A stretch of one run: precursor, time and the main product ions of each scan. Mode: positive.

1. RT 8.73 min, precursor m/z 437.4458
{161.1130, 8}
{213.0356, 3}
{303.0461, 7}
{373.1079, 25}
{374.0934, 5}
{375.1382, 9}
{391.0999, 18}
{392.1043, 5}
{401.0930, 28}
{402.0952, 9}
{404.0387, 7}
{409.1292, 17}
{418.1542, 9}
{419.0972, 100}
{420.0950, 26}
{421.0594, 6}

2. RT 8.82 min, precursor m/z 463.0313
{220.9587, 6}
{249.1310, 29}
{263.1497, 13}
{265.1437, 13}
{427.2693, 16}
{428.2627, 9}
{429.1022, 6}
{443.1213, 20}
{444.1805, 8}
{445.2625, 100}
{446.2237, 37}

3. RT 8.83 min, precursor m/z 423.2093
{167.0571, 7}
{173.1312, 5}
{199.0050, 21}
{201.0087, 10}
{213.0146, 6}
{217.1216, 4}
{239.0617, 7}
{241.0594, 11}
{264.9857, 3}
{268.9743, 3}
{279.0801, 5}
{283.0480, 7}
{307.0831, 8}
{321.0791, 5}
{325.1118, 10}
{337.0565, 3}
{345.1883, 5}
{347.1143, 12}
{349.0915, 13}
{351.0930, 5}
{359.1238, 3}
{363.9967, 3}
{365.1496, 4}
{377.0976, 10}
{385.1399, 13}
{386.1988, 6}
{387.0978, 34}
{388.0968, 11}
{395.1177, 3}
{403.1125, 39}
{404.1168, 21}
{405.1193, 100}
{406.1949, 24}

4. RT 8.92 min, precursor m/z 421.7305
{149.1169, 24}
{167.0965, 40}
{170.9702, 8}
{173.1140, 19}
{198.9545, 53}
{199.9489, 13}
{200.9808, 27}
{213.0109, 17}
{239.0576, 25}
{240.9926, 21}
{243.0398, 10}
{255.0706, 7}
{265.0004, 9}
{269.1315, 7}
{283.0419, 15}
{284.9571, 6}
{291.0696, 12}
{293.0559, 20}
{295.0415, 7}
{321.0717, 21}
{322.1509, 8}
{339.1573, 12}
{347.0478, 36}
{348.1649, 9}
{349.0554, 35}
{351.0948, 15}
{375.0812, 17}
{377.1897, 10}
{385.1526, 68}
{386.2075, 13}
{387.1778, 30}
{393.1495, 11}
{394.1390, 10}
{403.1200, 100}
{404.1799, 25}
{405.0712, 29}

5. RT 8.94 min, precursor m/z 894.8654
{351.9258, 7}
{352.9834, 10}
{388.9888, 5}
{406.9917, 6}
{430.0710, 7}
{437.9694, 6}
{441.0370, 5}
{444.1441, 7}
{445.1251, 8}
{456.0374, 11}
{457.0765, 9}
{457.9495, 5}
{472.0535, 6}
{473.0701, 7}
{474.0572, 65}
{475.0166, 41}
{476.0281, 26}
{477.0492, 17}
{479.0491, 19}
{481.0255, 7}
{491.9702, 5}
{721.9631, 5}
{738.0026, 6}
{740.0712, 43}
{741.0113, 18}
{742.1216, 9}
{755.9281, 5}
{776.0714, 6}
{794.0909, 26}
{795.1984, 15}
{796.1015, 17}
{858.0787, 9}
{875.1666, 7}
{876.1738, 100}
{877.1891, 47}
{878.0947, 28}

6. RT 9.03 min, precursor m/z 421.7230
{149.1447, 3}
{167.1064, 7}
{199.0057, 15}
{201.0417, 7}
{238.9878, 6}
{241.0628, 8}
{265.0146, 3}
{280.9956, 4}
{283.0590, 15}
{321.1500, 4}
{345.0381, 3}
{347.1465, 6}
{349.0735, 5}
{375.0803, 7}
{385.1106, 19}
{386.0238, 4}
{387.0854, 9}
{393.0985, 4}
{403.0981, 100}
{404.1031, 22}
{405.1548, 17}

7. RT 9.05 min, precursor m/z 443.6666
{175.0304, 4}
{219.1881, 36}
{220.9483, 20}
{225.1640, 4}
{229.2531, 8}
{245.1258, 4}
{247.1432, 100}
{257.1666, 5}
{276.0222, 4}
{279.0279, 4}
{286.1166, 4}
{293.2333, 6}
{304.9525, 48}
{305.9514, 11}
{307.0161, 8}
{310.1086, 4}
{315.1367, 9}
{316.1655, 4}
{343.1062, 5}
{354.1056, 4}
{357.0828, 4}
{372.9885, 5}
{379.2603, 5}
{385.0695, 21}
{386.0315, 12}
{388.0945, 10}
{389.3548, 7}
{398.9795, 6}
{407.2784, 17}
{408.1899, 4}
{412.9891, 5}
{421.3655, 7}
{424.1497, 13}
{425.1760, 46}
{426.2035, 14}
{427.1749, 12}

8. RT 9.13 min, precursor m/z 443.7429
{189.0586, 7}
{205.0598, 8}
{215.0583, 8}
{219.1734, 7}
{220.9456, 15}
{243.0307, 7}
{247.0799, 9}
{249.0827, 6}
{258.1155, 6}
{283.0656, 7}
{295.1108, 9}
{296.2095, 6}
{304.9901, 74}
{306.0157, 11}
{306.9902, 20}
{319.2075, 13}
{339.2092, 7}
{350.0530, 8}
{359.0656, 13}
{369.2111, 6}
{379.1599, 5}
{380.1783, 6}
{388.0988, 10}
{397.3192, 21}
{399.1820, 10}
{401.0221, 5}
{407.1985, 15}
{409.2140, 15}
{413.1156, 8}
{414.2053, 8}
{415.0900, 7}
{424.3038, 47}
{425.2424, 100}
{426.1847, 22}
{426.3268, 8}
{427.2564, 68}

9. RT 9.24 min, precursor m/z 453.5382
{159.0512, 3}
{175.1185, 100}
{176.1129, 15}
{279.2612, 8}
{423.0958, 16}
{424.0919, 4}
{425.1437, 6}
{435.1172, 10}
{436.2008, 4}

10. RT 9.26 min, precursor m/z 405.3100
{139.1455, 8}
{171.0334, 3}
{198.9970, 36}
{200.9598, 7}
{211.0027, 5}
{213.0381, 5}
{219.1699, 4}
{227.0053, 11}
{236.9670, 4}
{239.0061, 3}
{265.0048, 4}
{267.0251, 14}
{293.0244, 7}
{333.0897, 4}
{359.0326, 4}
{363.0872, 6}
{377.1680, 6}
{387.1424, 100}
{388.1479, 23}
{389.1123, 7}

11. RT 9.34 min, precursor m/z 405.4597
{139.1576, 7}
{171.0146, 3}
{199.0099, 33}
{200.0320, 3}
{201.0357, 11}
{211.1240, 4}
{212.9987, 5}
{227.0144, 10}
{237.0394, 5}
{239.0332, 4}
{265.0208, 4}
{267.0633, 14}
{293.0779, 4}
{359.1763, 5}
{363.0643, 5}
{377.1439, 6}
{387.1280, 100}
{388.1184, 25}
{389.1218, 14}

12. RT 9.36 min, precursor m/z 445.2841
{427.1369, 100}
{428.1206, 26}
{429.1229, 32}

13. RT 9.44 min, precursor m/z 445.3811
{243.1826, 3}
{427.1299, 100}
{428.1227, 25}
{429.1640, 28}

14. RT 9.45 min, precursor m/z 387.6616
{127.9592, 11}
{133.0823, 18}
{159.1400, 13}
{165.1278, 20}
{175.1111, 36}
{184.9742, 14}
{186.9592, 11}
{188.1154, 11}
{189.1090, 16}
{198.9908, 100}
{201.0881, 60}
{213.0373, 13}
{225.0197, 12}
{236.9643, 42}
{237.9973, 12}
{238.9778, 28}
{253.0340, 12}
{265.0137, 26}
{267.0674, 22}
{277.1089, 12}
{279.0462, 23}
{281.0483, 13}
{291.0509, 11}
{293.0881, 17}
{295.0271, 12}
{303.0625, 19}
{305.1124, 14}
{307.0370, 17}
{315.1173, 11}
{317.0540, 36}
{331.0569, 21}
{333.0377, 13}
{345.0983, 28}
{359.1335, 18}
{369.1243, 27}
{371.1554, 56}

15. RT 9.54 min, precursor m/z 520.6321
{184.0201, 100}
{185.0443, 6}
{476.0175, 8}
{502.2856, 83}
{503.3034, 19}
{504.3105, 4}

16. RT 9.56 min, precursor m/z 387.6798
{119.0295, 10}
{177.1385, 24}
{184.9260, 11}
{189.2346, 9}
{191.2450, 7}
{197.0073, 14}
{198.9485, 100}
{200.0350, 6}
{201.1040, 8}
{212.9162, 15}
{215.0739, 6}
{223.0956, 6}
{225.0142, 15}
{238.1467, 5}
{248.9957, 9}
{263.0144, 5}
{263.9910, 7}
{265.0756, 7}
{267.0337, 13}
{275.1346, 6}
{277.1001, 16}
{279.0225, 20}
{291.0422, 6}
{292.9617, 9}
{295.2431, 6}
{305.0432, 6}
{307.0618, 16}
{317.0663, 5}
{319.0431, 7}
{331.2066, 8}
{333.0620, 17}
{345.1066, 8}
{353.1175, 10}
{369.1008, 23}
{370.1228, 8}
{371.1173, 25}

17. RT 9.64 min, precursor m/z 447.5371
{198.9656, 7}
{220.9727, 100}
{221.9745, 4}
{222.9350, 24}
{249.1427, 82}
{250.1944, 12}
{383.1162, 5}
{409.1540, 5}
{417.1071, 4}
{429.1180, 5}
{429.3551, 4}
{431.0415, 12}
{436.4178, 4}

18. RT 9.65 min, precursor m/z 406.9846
{139.0612, 8}
{175.0511, 3}
{189.1614, 6}
{198.9921, 54}
{199.9722, 5}
{201.0044, 10}
{213.0216, 8}
{226.9654, 12}
{239.0219, 7}
{253.0597, 3}
{267.0294, 9}
{268.0713, 3}
{279.0439, 3}
{293.0634, 9}
{295.0658, 3}
{307.0943, 4}
{321.0978, 76}
{322.0302, 9}
{333.1189, 7}
{347.1766, 4}
{359.0724, 6}
{363.1572, 4}
{377.1225, 11}
{379.0868, 5}
{387.1067, 94}
{388.1273, 29}
{389.1168, 100}
{390.0909, 17}

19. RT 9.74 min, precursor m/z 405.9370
{139.1521, 6}
{199.0153, 25}
{201.0127, 14}
{211.0143, 6}
{213.0315, 3}
{226.9744, 9}
{229.0571, 3}
{237.0013, 4}
{239.0126, 4}
{265.0389, 5}
{267.0365, 9}
{293.0269, 5}
{331.0542, 3}
{359.1131, 4}
{363.0950, 5}
{377.1545, 7}
{387.0921, 100}
{388.1180, 21}
{389.1445, 29}

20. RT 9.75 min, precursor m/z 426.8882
{220.9166, 11}
{283.0906, 4}
{288.9684, 5}
{295.1124, 4}
{296.1613, 3}
{309.1622, 4}
{367.3008, 5}
{379.2361, 4}
{389.2012, 44}
{390.2126, 7}
{407.1388, 100}
{408.1739, 40}
{409.1678, 30}
{410.0985, 8}

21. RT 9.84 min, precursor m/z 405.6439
{133.1105, 4}
{139.1228, 7}
{198.9857, 34}
{201.0099, 13}
{213.0191, 4}
{226.9899, 7}
{239.0616, 5}
{265.0137, 3}
{267.0153, 10}
{293.0714, 6}
{321.0518, 3}
{347.1038, 6}
{359.1619, 5}
{363.1146, 4}
{377.1736, 9}
{386.1940, 9}
{387.1107, 100}
{388.1338, 20}
{389.1359, 21}

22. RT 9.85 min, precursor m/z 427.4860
{162.8341, 6}
{171.0892, 5}
{200.9583, 6}
{204.9593, 10}
{220.9424, 38}
{229.1472, 4}
{231.1072, 7}
{235.0845, 11}
{243.0218, 5}
{263.0613, 6}
{271.0223, 4}
{280.1783, 6}
{282.1155, 8}
{285.2736, 4}
{288.3509, 5}
{289.0062, 16}
{307.1791, 5}
{338.1902, 5}
{341.9137, 5}
{342.9608, 6}
{351.1165, 5}
{355.0215, 4}
{364.0533, 14}
{367.1083, 14}
{368.1355, 8}
{373.1466, 5}
{378.3657, 7}
{390.2603, 16}
{391.1896, 15}
{392.1269, 9}
{398.8963, 6}
{401.0920, 6}
{403.4914, 6}
{403.9771, 12}
{408.1446, 100}
{409.1740, 94}

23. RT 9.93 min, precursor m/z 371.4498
{133.0777, 6}
{137.0805, 11}
{139.1022, 7}
{161.1151, 3}
{163.0636, 11}
{165.0532, 100}
{166.0526, 14}
{177.1286, 3}
{179.0680, 9}
{180.1334, 3}
{189.1647, 5}
{201.1665, 15}
{205.0327, 7}
{219.1389, 6}
{233.0982, 5}
{247.0567, 13}
{325.2322, 12}
{343.2445, 13}
{353.1472, 57}
{354.1624, 21}

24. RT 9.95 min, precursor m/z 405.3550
{133.1725, 3}
{198.9692, 29}
{201.0403, 10}
{213.0066, 5}
{227.0547, 5}
{238.9874, 4}
{264.9952, 4}
{267.1309, 8}
{293.0444, 6}
{317.1093, 4}
{321.0125, 4}
{331.0013, 4}
{345.0973, 4}
{359.0958, 7}
{363.1724, 5}
{373.1830, 28}
{374.2332, 7}
{377.1216, 4}
{386.0929, 18}
{387.1025, 100}
{388.1336, 25}
{389.0453, 11}

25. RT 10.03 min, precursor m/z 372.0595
{137.1255, 10}
{165.0626, 30}
{177.1881, 32}
{179.0877, 3}
{191.1402, 12}
{203.1656, 10}
{205.0834, 4}
{221.1444, 10}
{231.0637, 6}
{285.1394, 3}
{327.2365, 17}
{345.2143, 44}
{355.1718, 100}

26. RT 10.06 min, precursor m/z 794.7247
{255.0172, 17}
{265.1016, 15}
{267.1000, 20}
{295.0989, 33}
{367.0652, 46}
{385.9768, 15}
{399.0329, 17}
{407.0679, 21}
{418.0152, 18}
{419.1068, 17}
{420.0908, 38}
{424.0903, 15}
{425.1240, 73}
{427.1801, 16}
{432.0425, 15}
{433.0761, 75}
{434.1019, 36}
{435.1289, 100}
{452.2388, 21}
{454.8344, 23}
{458.4026, 15}
{463.7106, 19}
{490.6559, 17}
{491.4605, 15}
{500.0777, 20}
{502.1141, 22}
{584.0896, 25}
{586.0887, 46}
{656.1832, 26}
{658.2276, 23}
{710.2752, 45}
{711.2304, 20}
{712.2704, 18}
{762.3205, 21}
{776.2913, 23}
{792.2814, 19}

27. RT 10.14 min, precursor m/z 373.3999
{121.1376, 4}
{137.0553, 5}
{149.0750, 4}
{165.0756, 23}
{166.1054, 4}
{177.1239, 26}
{178.1454, 3}
{191.1274, 10}
{203.1819, 4}
{205.1263, 6}
{221.1419, 7}
{231.0317, 3}
{327.1879, 17}
{328.1418, 5}
{345.2026, 43}
{346.0919, 7}
{355.1581, 100}
{356.1414, 17}

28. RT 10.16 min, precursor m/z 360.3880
{119.0843, 3}
{130.1057, 5}
{170.0703, 5}
{175.1510, 29}
{176.1654, 4}
{177.1601, 12}
{186.0763, 10}
{203.1635, 4}
{205.1690, 6}
{276.1116, 3}
{288.1841, 5}
{332.1728, 35}
{333.1714, 7}
{342.1648, 100}
{343.1780, 23}

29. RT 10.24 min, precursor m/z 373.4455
{137.0370, 8}
{163.1223, 4}
{165.0528, 18}
{177.1498, 31}
{178.1353, 5}
{191.1570, 7}
{203.1354, 7}
{205.1028, 4}
{221.1585, 9}
{231.0546, 8}
{274.0779, 13}
{318.0609, 13}
{327.2297, 12}
{345.2024, 50}
{346.2019, 8}
{354.1877, 4}
{355.1549, 100}
{356.1957, 14}

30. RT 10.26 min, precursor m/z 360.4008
{119.0580, 6}
{147.1688, 4}
{170.0801, 5}
{175.1704, 18}
{177.1650, 12}
{186.0685, 11}
{189.1779, 4}
{205.1220, 7}
{231.1083, 4}
{276.0439, 5}
{288.1288, 3}
{312.2597, 5}
{324.3077, 6}
{331.3584, 3}
{332.1801, 62}
{333.1529, 3}
{341.2331, 5}
{342.1777, 100}
{343.1597, 7}

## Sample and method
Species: Fungi
Acquired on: amaZon X
Study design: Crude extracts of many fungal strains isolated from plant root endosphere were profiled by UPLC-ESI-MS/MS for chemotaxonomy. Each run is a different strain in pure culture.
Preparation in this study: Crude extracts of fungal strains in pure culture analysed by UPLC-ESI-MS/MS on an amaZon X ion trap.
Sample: material: crude extract of pure fungal culture; method: UPLC-ESI-MS/MS, amaZon X; setting: root endosphere isolate
Project: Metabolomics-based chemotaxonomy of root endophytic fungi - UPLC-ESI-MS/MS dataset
